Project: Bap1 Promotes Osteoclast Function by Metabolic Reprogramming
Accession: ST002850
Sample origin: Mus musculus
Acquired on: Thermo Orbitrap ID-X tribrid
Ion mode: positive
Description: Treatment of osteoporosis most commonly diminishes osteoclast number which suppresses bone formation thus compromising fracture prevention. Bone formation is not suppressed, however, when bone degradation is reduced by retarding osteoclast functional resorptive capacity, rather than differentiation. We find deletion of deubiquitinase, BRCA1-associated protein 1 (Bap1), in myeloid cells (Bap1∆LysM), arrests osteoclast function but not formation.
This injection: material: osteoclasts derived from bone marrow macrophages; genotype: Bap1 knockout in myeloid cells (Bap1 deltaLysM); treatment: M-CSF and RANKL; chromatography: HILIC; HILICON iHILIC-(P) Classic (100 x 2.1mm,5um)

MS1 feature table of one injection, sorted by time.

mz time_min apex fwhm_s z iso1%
76.076 10.77 4.6e3 102 - -
160.087 10.77 4.0e3 63 - -
351.083 10.77 4.0e3 8 - -
175.102 10.77 3.7e3 8 - -
277.199 10.77 3.4e3 29 - -
139.112 10.77 3.3e3 19 - -
162.076 10.77 3.2e3 17 - -
142.098 10.77 3.1e3 25 - -
134.096 10.77 2.8e3 25 - -
189.135 10.80 1.9e4 13 - -
252.163 10.80 1.8e4 11 2 18
259.966 10.80 1.7e4 115 - -
111.080 10.80 5.8e3 15 - -
171.121 10.80 4.9e3 19 - -
116.037 10.80 3.3e3 19 - -
704.863 10.83 4.6e3 56 - -
154.098 10.83 4.4e3 23 - -
772.772 10.83 4.3e3 12 - -
140.002 10.83 3.7e3 31 - -
134.118 10.83 3.0e3 25 - -
243.218 10.83 2.9e3 13 - -
181.028 10.83 2.6e3 19 - -
74.071 10.86 9.9e3 44 - -
473.265 10.86 7.8e3 33 - -
250.941 10.86 4.4e3 31 - -
300.202 10.86 3.8e3 29 - -
255.159 10.86 3.8e3 44 - -
187.108 10.86 3.8e3 65 - -
125.090 10.86 3.6e3 48 - -
196.133 10.90 1.9e4 334 - -
157.097 10.90 4.6e3 119 - -
393.907 10.90 4.3e3 25 - -
150.077 10.90 4.2e3 67 - -
122.060 10.90 4.2e3 46 - -
382.903 10.90 4.0e3 39 - -
220.118 10.90 3.3e3 10 - -
146.081 10.93 7.7e3 192 - -
155.107 10.93 2.8e3 19 - -
113.035 10.93 2.6e3 10 - -
311.185 10.93 2.6e3 14 - -
198.953 10.96 7.9e4 186 - -
102.128 10.96 6.5e4 21 - -
396.899 10.96 4.2e4 52 - -
572.863 10.96 1.7e4 52 - -
164.007 10.96 5.3e3 35 - -
133.063 10.96 5.1e3 13 - -
412.864 10.96 4.5e3 37 - -
169.134 10.96 3.9e3 73 - -
291.272 10.96 3.8e3 44 - -
750.790 10.96 3.6e3 29 - -
85.040 10.96 3.5e3 33 - -
202.924 10.99 7.5e3 35 - -
302.927 10.99 4.6e3 37 - -
99.044 10.99 3.0e3 40 - -
159.067 10.99 2.5e3 17 - -
172.097 11.03 3.6e3 35 - -
89.060 11.03 2.9e3 23 - -
104.082 11.06 6.4e3 12 - -
482.862 11.06 6.3e3 44 - -
111.080 11.06 5.3e3 19 - -
125.038 11.06 3.9e3 40 - -
172.133 11.06 3.9e3 65 - -
144.986 11.06 3.3e3 17 - -
101.035 11.06 3.0e3 19 - -
277.927 11.06 3.0e3 25 - -
72.044 11.06 2.9e3 21 - -
158.961 11.09 2.9e4 79 - -
417.865 11.09 1.5e4 10 - -
574.827 11.09 1.2e4 56 - -
132.077 11.09 1.2e4 12 - -
302.976 11.09 4.0e3 44 - -
618.790 11.09 3.8e3 37 - -
182.092 11.09 3.7e3 50 - -
344.228 11.09 3.5e3 46 - -
392.915 11.09 3.5e3 14 - -
480.862 11.09 3.4e3 10 - -
138.102 11.09 3.3e3 15 - -
146.980 11.12 1.6e5 54 - -
277.977 11.12 1.1e4 52 - -
154.086 11.12 4.9e3 58 - -
153.066 11.12 4.9e3 83 - -
97.040 11.12 4.7e3 107 - -
393.920 11.12 4.0e3 23 - -
460.880 11.12 3.5e3 40 - -
233.915 11.15 2.5e4 194 - -
108.081 11.15 5.3e3 73 - -
748.827 11.15 4.9e3 44 - -
313.176 11.15 4.7e3 17 - -
155.118 11.15 4.6e3 86 - -
572.851 11.15 4.0e3 38 - -
220.118 11.15 3.8e3 19 - -
122.099 11.15 3.7e3 29 - -
109.065 11.15 3.7e3 29 - -
163.087 11.15 3.5e3 40 - -
210.112 11.15 3.5e3 17 - -
537.812 11.15 3.5e3 17 - -
209.129 11.15 3.4e3 21 - -
239.164 11.15 3.4e3 48 - -
237.148 11.15 3.1e3 12 - -
183.113 11.15 3.1e3 33 - -
